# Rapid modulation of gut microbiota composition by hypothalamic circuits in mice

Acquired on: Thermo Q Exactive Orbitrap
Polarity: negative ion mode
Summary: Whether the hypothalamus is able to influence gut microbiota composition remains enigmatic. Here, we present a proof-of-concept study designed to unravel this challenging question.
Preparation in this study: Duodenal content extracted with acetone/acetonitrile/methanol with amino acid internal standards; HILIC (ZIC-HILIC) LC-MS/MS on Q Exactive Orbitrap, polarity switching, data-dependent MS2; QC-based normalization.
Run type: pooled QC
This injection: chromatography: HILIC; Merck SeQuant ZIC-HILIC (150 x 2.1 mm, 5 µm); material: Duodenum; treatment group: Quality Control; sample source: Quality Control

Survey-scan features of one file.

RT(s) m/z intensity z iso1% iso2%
1121 325.2384 5.8e4 - - -
1121 281.2484 5.8e4 - - -
1121 239.0776 5.2e4 - - -
1121 220.9625 4.7e4 - - -
1121 255.2328 4.1e4 - - -
1121 236.0051 3.5e4 - - -
1121 415.2702 3.1e4 - - -
1124 182.9829 1.0e5 - - -
1124 216.1358 9.9e4 - - -
1124 259.1409 9.4e4 - - -
1124 295.2278 4.4e4 - - -
1124 84.0097 3.3e4 - - -
1127 71.0139 3.1e5 - - -
1127 273.1565 6.6e4 - - -
1127 122.8953 5.0e4 - - -
1130 452.3016 1.1e5 - - -
1130 327.2330 8.1e4 - - -
1130 185.0130 4.9e4 - - -
1130 304.2359 4.4e4 - - -
1130 116.9085 4.0e4 - - -
1134 159.9730 9.3e4 - - -
1134 453.2856 7.5e4 - - -
1134 237.9504 3.9e4 - - -
1134 289.1513 3.4e4 - - -
1137 232.1304 3.5e5 - - -
1137 375.2753 9.9e4 - - -
1137 209.9197 5.1e4 - - -
1137 146.9733 5.0e4 - - -
1137 300.1179 3.8e4 - - -
1137 112.0417 3.5e4 - - -
1140 182.9810 8.6e4 - - -
1140 423.2753 7.8e4 - - -
1140 182.8975 3.6e4 - - -
1140 467.3012 3.6e4 - - -
1140 144.9244 3.0e4 - - -
1143 113.0499 4.8e4 - - -
1143 143.0724 3.7e4 - - -
1143 208.9741 2.8e4 - - -
1146 144.0465 5.2e4 - - -
1146 154.9293 3.8e4 - - -
1150 297.2439 2.2e4 - - -
1153 68.9958 4.0e5 - - -
1153 168.8373 3.6e5 - - -
1153 172.8309 3.2e5 - - -
1153 199.8504 1.1e5 - - -
1153 182.9975 1.0e5 - - -
1153 171.9873 2.9e4 - - -
1153 238.9319 2.8e4 - - -
1156 170.8342 5.9e5 - - -
1156 197.8528 2.3e5 - - -
1156 195.8559 2.2e5 - - -
1156 174.8297 1.2e5 - - -
1156 453.3042 4.2e4 - - -
1159 129.0318 3.4e4 - - -
1159 277.1226 2.7e4 - - -
1159 73.0296 2.7e4 - - -
1163 451.2707 3.8e4 - - -
1163 264.9339 2.2e4 - - -
1169 91.0274 3.7e5 - - -
1169 82.9466 5.8e4 - - -
1169 98.0255 5.8e4 - - -
1172 181.9386 6.6e4 - - -
1172 187.8725 4.9e4 - - -
1172 240.9025 3.4e4 - - -
1172 280.2363 2.4e4 - - -
1176 124.8923 4.9e4 - - -
1176 191.9329 4.9e4 - - -
1176 125.0257 3.4e4 - - -
1176 73.9707 2.1e4 - - -
1179 191.8559 6.4e5 - - -
1179 90.9811 4.1e5 - - -
1179 243.8992 1.6e5 - - -
1179 103.0410 1.5e5 - - -
1179 181.9481 9.2e4 - - -
1179 255.8221 9.1e4 - - -
1179 157.8843 4.8e4 - - -
1179 159.9873 4.3e4 - - -
1179 197.0674 4.2e4 - - -
1179 159.9663 3.8e4 - - -
1179 316.9480 3.7e4 - - -
1179 138.8613 3.4e4 - - -
1179 187.0984 3.3e4 - - -
1182 132.8691 5.7e5 - - -
1182 159.8797 5.6e5 - - -
1182 146.9841 8.2e4 - - -
1182 259.8161 5.6e4 - - -
1182 209.9495 5.5e4 - - -
1182 187.8531 4.7e4 - - -
1182 170.9453 4.7e4 - - -
1182 126.9062 4.3e4 - - -
1182 315.8334 3.9e4 - - -
1182 143.0361 3.6e4 - - -
1182 243.0097 3.5e4 - - -
1182 169.0629 2.4e4 - - -
1185 68.9958 3.6e5 - - -
1185 141.8690 1.9e5 - - -
1185 88.0045 5.4e4 - - -
1185 102.9496 3.6e4 - - -
1188 71.0139 2.4e5 - - -
1188 90.9906 1.1e5 - - -
1188 245.8947 7.9e4 - - -
1188 92.9286 7.0e4 - - -
1188 114.9911 5.3e4 - - -
1188 188.8955 5.3e4 - - -
1188 185.0132 3.7e4 - - -
1191 216.8773 8.0e5 - - -
1191 231.9437 9.2e4 - - -
1191 104.9550 7.0e4 - - -
1191 400.2789 5.1e4 - - -
1191 295.2278 4.1e4 - - -
1191 343.8940 3.8e4 - - -
1191 248.8871 3.5e4 - - -
1191 137.0467 3.5e4 - - -
1195 241.8991 4.1e5 - - -
1195 161.8768 3.5e5 - - -
1195 129.0570 2.7e5 - - -
1195 186.8983 1.6e5 - - -
1195 166.8341 1.5e5 - - -
1195 257.8192 1.0e5 - - -
1195 204.9249 7.1e4 - - -
1195 90.9793 6.3e4 - - -
1195 84.9437 5.4e4 - - -
1195 346.0559 4.7e4 - - -
1195 88.9885 4.4e4 - - -
1195 135.9722 4.0e4 - - -
1195 129.0318 3.9e4 - - -
1195 114.0208 3.6e4 - - -
1195 177.9064 3.2e4 - - -
1195 316.9212 3.1e4 - - -
1198 185.8665 4.0e5 - - -
1198 212.8853 1.6e5 - - -
1198 122.8955 1.3e5 - - -
1198 168.8880 1.2e5 - - -
1198 190.8594 1.1e5 - - -
1198 178.9213 5.7e4 - - -
1198 226.9096 4.1e4 - - -
1198 239.9037 3.8e4 - - -
1198 138.0320 2.8e4 - - -
1198 175.9694 2.5e4 - - -
1198 312.9290 2.4e4 - - -
1201 91.0276 3.7e5 - - -
1201 163.8739 5.8e4 - - -
1201 265.9504 5.1e4 - - -
1201 164.9485 3.7e4 - - -
1201 169.0881 3.7e4 - - -
1201 289.9020 3.3e4 - - -
1201 214.8976 3.2e4 - - -
1201 185.8460 3.2e4 - - -
1201 139.0049 3.0e4 - - -
1204 302.9421 3.7e4 - - -
1207 143.8661 1.2e5 - - -
1207 183.8491 5.5e4 - - -
1207 265.8770 3.6e4 - - -
1207 218.8765 3.5e4 - - -
1207 90.9343 3.1e4 - - -
1207 217.9921 3.0e4 - - -
1207 165.8376 2.9e4 - - -
1211 118.0240 4.6e4 - - -
1211 159.9874 4.1e4 - - -
1211 173.0941 3.6e4 - - -
1214 90.9978 2.0e5 - - -
1214 188.8622 1.8e5 - - -
1214 182.9975 1.0e5 - - -
1214 215.8807 9.9e4 - - -
1214 240.9022 7.5e4 - - -
1214 194.1041 6.8e4 - - -
1214 179.9037 4.7e4 - - -
1214 209.9197 3.3e4 - - -
1214 162.0571 2.9e4 - - -
1214 176.8441 2.7e4 - - -
1217 189.9324 2.2e5 - - -
1217 213.8837 2.2e5 - - -
1217 91.0148 1.4e5 - - -
1217 186.8647 1.4e5 - - -
1217 145.9428 7.2e4 - - -
1217 206.9221 4.5e4 - - -
1217 177.0412 3.2e4 - - -
1224 90.9815 3.9e5 - - -
1224 218.9827 1.4e5 - - -
1227 228.9991 1.8e5 - - -
1227 146.9621 1.4e5 - - -
1227 181.9183 8.3e4 - - -
1227 235.9725 6.1e4 - - -
1227 232.9149 5.7e4 - - -
1227 132.9556 3.7e4 - - -
1230 91.0280 3.7e5 - - -
1230 242.9435 3.5e5 - - -
1230 259.9333 1.3e5 - - -
1233 191.9471 4.0e5 - - -
1233 164.9282 2.1e5 - - -
1233 304.9138 1.5e5 - - -
1233 91.0295 6.1e4 - - -
1233 188.9726 4.7e4 - - -
1233 337.8764 4.1e4 - - -
1236 321.9041 5.7e4 - - -
1236 249.9048 2.8e4 - - -
1240 225.9269 2.0e5 - - -
1240 313.9306 3.4e4 - - -
1240 354.9571 3.0e4 - - -
1243 208.9361 1.9e5 - - -
1243 172.8310 1.2e5 - - -
1243 182.9976 1.1e5 - - -
1243 310.9310 1.0e5 - - -
1243 320.8866 8.0e4 - - -
1243 286.9694 7.3e4 - - -
1243 210.9321 6.7e4 - - -
1243 372.9014 6.1e4 - - -
1243 91.0206 5.4e4 - - -
1243 400.2788 5.0e4 - - -
1243 198.9082 4.7e4 - - -
1243 173.0575 4.0e4 - - -
1243 126.0209 2.6e4 - - -
1246 168.8372 1.6e5 - - -
1246 327.9209 5.5e4 - - -
1246 237.9504 3.9e4 - - -
1246 88.9885 3.5e4 - - -
1246 220.9626 3.3e4 - - -
1249 197.8527 7.8e4 - - -
1249 178.9498 5.9e4 - - -
1249 124.0415 3.6e4 - - -
1249 157.0880 2.0e4 - - -
1252 170.8342 1.8e5 - - -
1252 276.9235 5.9e4 - - -
1252 144.9246 4.1e4 - - -
1252 174.8293 3.8e4 - - -
1252 248.8872 3.7e4 - - -
1252 182.8974 3.7e4 - - -
1252 286.9506 3.4e4 - - -
1256 91.0140 1.4e5 - - -
1256 137.0467 2.9e4 - - -
1256 73.0296 2.3e4 - - -
1259 315.8332 4.5e4 - - -
1259 127.0526 3.4e4 - - -
1259 254.0152 3.4e4 - - -
1259 303.9595 3.3e4 - - -
1259 295.2277 3.2e4 - - -
1259 226.9096 3.0e4 - - -
1262 194.0829 4.3e4 - - -
1262 187.0983 3.4e4 - - -
1265 159.0673 4.4e4 - - -
1265 147.0310 3.2e4 - - -
1269 129.0318 5.4e4 - - -
1269 82.9466 5.3e4 - - -
1272 182.9805 9.5e4 - - -
1272 158.9920 3.8e4 - - -
1272 780.3329 3.7e4 - - -
1275 91.0285 2.6e5 - - -
1275 124.8924 5.1e4 - - -
1275 289.0675 4.6e4 - - -
1275 260.9157 4.1e4 - - -
1278 90.9814 4.0e5 - - -
1278 125.0257 5.6e4 - - -
1278 265.8770 4.1e4 - - -
1278 130.9934 3.8e4 - - -
1281 182.9975 1.0e5 - - -
1281 144.9245 4.1e4 - - -
1281 343.8938 3.7e4 - - -
1281 169.0882 2.3e4 - - -
1285 346.0560 4.4e4 - - -
1285 123.0627 4.0e4 - - -
1285 138.8613 3.8e4 - - -
1285 179.0572 3.4e4 - - -
1285 154.9972 3.4e4 - - -
1285 173.0575 3.2e4 - - -
1288 87.0094 4.6e5 - - -
1288 68.9958 3.5e5 - - -
1288 146.9730 7.4e4 - - -
1288 209.9195 4.8e4 - - -
1288 191.8628 4.5e4 - - -
1288 163.9298 2.5e4 - - -
1291 259.8157 4.8e4 - - -
1294 90.9807 3.2e5 - - -
1294 131.0474 4.0e4 - - -
1294 160.0447 2.3e4 - - -
1297 126.9062 4.1e4 - - -
1297 153.9011 3.8e4 - - -
1297 181.0378 3.4e4 - - -
1297 226.1201 2.1e4 - - -
1301 145.0882 3.4e4 - - -
1304 90.9936 1.7e5 - - -
1304 182.9977 9.8e4 - - -
1304 91.0197 7.7e4 - - -
1304 135.9722 3.5e4 - - -
1307 84.9436 4.0e4 - - -
1310 90.9969 1.2e5 - - -
1310 236.9535 3.7e4 - - -
1310 191.9293 3.7e4 - - -
1310 127.0526 2.7e4 - - -
1314 315.8334 3.3e4 - - -
1317 91.0277 3.8e5 - - -
1317 90.9804 3.0e5 - - -
1317 177.9065 3.3e4 - - -
1317 453.3050 2.7e4 - - -
1317 148.9812 2.6e4 - - -
1320 213.9171 3.6e4 - - -
1323 248.9217 8.8e4 - - -
1323 213.9113 6.6e4 - - -
1323 343.8938 5.8e4 - - -
1323 88.0045 5.2e4 - - -
1323 127.9406 4.6e4 - - -
1323 241.9897 2.6e4 - - -
1326 182.9978 9.7e4 - - -
1326 124.0416 4.2e4 - - -
1326 289.9017 4.0e4 - - -
1326 185.0939 3.3e4 - - -
1326 154.9293 3.3e4 - - -
1326 325.2389 3.2e4 - - -
1330 90.9812 4.0e5 - - -
1330 68.9958 3.6e5 - - -
1330 248.8869 5.9e4 - - -
1330 191.8627 3.7e4 - - -
1330 280.2363 3.1e4 - - -
1330 186.8649 2.9e4 - - -
1333 143.0724 4.8e4 - - -
1333 129.0318 3.8e4 - - -
1333 118.0241 3.6e4 - - -
1333 165.8376 3.6e4 - - -
1333 195.9065 3.1e4 - - -
1336 182.9820 1.0e5 - - -
1336 199.8875 8.4e4 - - -
1336 125.0368 6.5e4 - - -
1336 180.0674 4.3e4 - - -
1336 153.9010 4.2e4 - - -
1336 256.9363 3.2e4 - - -
1336 185.0132 2.1e4 - - -
1339 182.9807 7.5e4 - - -
1339 403.3065 7.3e4 - - -
1339 88.9886 4.6e4 - - -
1339 155.0474 4.5e4 - - -
1339 260.9159 3.3e4 - - -
1339 163.9299 2.6e4 - - -
1342 216.8846 3.7e4 - - -
1342 153.0316 3.4e4 - - -
1346 126.0209 4.5e4 - - -
1346 173.0576 3.8e4 - - -
1346 145.8631 2.3e4 - - -
1349 91.0272 3.5e5 - - -
1352 119.0362 2.5e4 - - -
1355 146.9398 2.8e5 - - -
1355 258.9155 1.7e5 - - -
1355 163.8739 7.4e4 - - -
1355 210.8678 7.4e4 - - -
1355 219.0149 4.4e4 - - -
1355 187.1096 3.6e4 - - -
1355 147.0310 3.5e4 - - -
1355 114.9911 3.3e4 - - -
1359 326.9035 7.6e4 - - -
1359 112.9886 6.5e4 - - -
1359 82.9466 6.4e4 - - -
1359 123.0628 5.3e4 - - -
1359 302.9420 3.5e4 - - -
1365 92.9754 2.5e5 - - -
1365 188.9338 6.8e4 - - -
1365 115.0161 5.3e4 - - -
1365 243.0623 3.4e4 - - -
1368 91.0277 3.9e5 - - -
1368 188.9500 9.4e4 - - -
1368 265.8769 5.1e4 - - -
1368 283.2640 4.9e4 - - -
1368 191.8627 4.3e4 - - -
1368 401.2912 4.3e4 - - -
1368 127.9406 4.3e4 - - -
1368 216.8847 4.0e4 - - -
1368 295.2281 3.9e4 - - -
1368 189.8706 3.6e4 - - -
1368 191.9295 3.5e4 - - -
1368 280.2362 3.4e4 - - -
1368 292.9865 3.3e4 - - -
1368 171.9873 3.2e4 - - -
1368 292.8961 3.1e4 - - -
1368 125.8741 3.0e4 - - -
1371 190.9293 8.5e5 - - -
1371 207.9191 2.0e5 - - -
1371 188.8955 1.0e5 - - -
1371 178.9213 6.2e4 - - -
1371 187.8727 4.3e4 - - -
1371 84.9437 4.2e4 - - -
1371 400.2790 3.9e4 - - -
1371 145.0883 3.2e4 - - -
1371 169.0882 2.5e4 - - -
1375 144.0677 5.3e4 - - -
1375 142.9973 5.0e4 - - -
1375 137.0368 4.6e4 - - -
1375 179.0573 4.4e4 - - -
1375 172.9422 4.1e4 - - -
1375 213.9171 4.1e4 - - -
1375 154.9972 3.7e4 - - -
1375 236.0051 3.7e4 - - -
1375 163.9299 3.6e4 - - -
1375 214.9541 3.3e4 - - -
1378 174.0028 3.0e5 - - -
1378 91.0266 1.6e5 - - -
1378 255.8221 1.3e5 - - -
1378 182.9826 1.2e5 - - -
1378 275.9058 8.6e4 - - -
1378 187.8530 6.3e4 - - -
1378 170.8850 6.0e4 - - -
1378 235.9263 4.0e4 - - -
1378 162.0571 3.8e4 - - -
1378 177.0412 2.5e4 - - -
